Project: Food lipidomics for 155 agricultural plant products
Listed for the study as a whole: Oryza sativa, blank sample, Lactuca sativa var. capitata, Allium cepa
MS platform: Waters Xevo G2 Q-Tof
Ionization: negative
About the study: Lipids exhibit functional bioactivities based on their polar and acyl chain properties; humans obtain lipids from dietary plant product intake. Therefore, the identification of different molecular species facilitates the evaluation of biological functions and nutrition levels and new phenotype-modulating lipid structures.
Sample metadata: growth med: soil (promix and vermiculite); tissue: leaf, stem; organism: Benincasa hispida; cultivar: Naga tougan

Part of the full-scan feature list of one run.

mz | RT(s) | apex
109.041 | 689 | 9.3e2
180.842 | 689 | 7.9e2
669.452 | 690 | 9.4e2
158.975 | 694 | 1.1e3
180.841 | 696 | 1.1e3
669.451 | 696 | 8.0e2
158.977 | 697 | 1.1e3
180.838 | 698 | 7.9e2
669.455 | 702 | 7.8e2
180.843 | 705 | 9.4e2
158.976 | 705 | 1.2e3
100.934 | 706 | 1.2e3
180.840 | 708 | 1.2e3
178.841 | 709 | 1.5e3
100.932 | 714 | 1.1e3
158.978 | 718 | 1.2e3
937.538 | 718 | 1.0e3
180.843 | 720 | 7.9e2
158.973 | 722 | 1.1e3
669.454 | 722 | 1.1e3
109.042 | 723 | 9.2e2
176.848 | 723 | 1.0e3
299.203 | 727 | 7.9e2
176.846 | 729 | 1.4e3
180.841 | 729 | 1.0e3
158.977 | 731 | 9.2e2
669.449 | 732 | 8.8e2
100.935 | 738 | 9.7e2
669.459 | 738 | 8.6e2
669.451 | 744 | 8.6e2
158.977 | 747 | 9.8e2
109.041 | 748 | 1.1e3
100.934 | 754 | 9.9e2
100.935 | 757 | 1.0e3
158.975 | 759 | 1.0e3
669.455 | 760 | 1.3e3
219.845 | 761 | 7.8e2
180.841 | 763 | 1.0e3
695.472 | 767 | 8.5e2
180.842 | 772 | 1.1e3
671.469 | 772 | 1.4e3
669.454 | 772 | 1.0e3
176.844 | 774 | 1.7e3
671.474 | 774 | 9.5e2
178.843 | 776 | 2.4e3
180.842 | 797 | 8.3e2
134.867 | 807 | 8.2e2
176.844 | 807 | 9.6e2
176.844 | 819 | 9.3e2
219.847 | 833 | 8.2e2
178.843 | 839 | 1.4e3
176.844 | 842 | 1.1e3
197.809 | 844 | 8.7e2
219.847 | 846 | 1.0e3
178.843 | 851 | 1.3e3
109.039 | 861 | 1.0e3
176.844 | 861 | 9.5e2
197.811 | 865 | 7.9e2
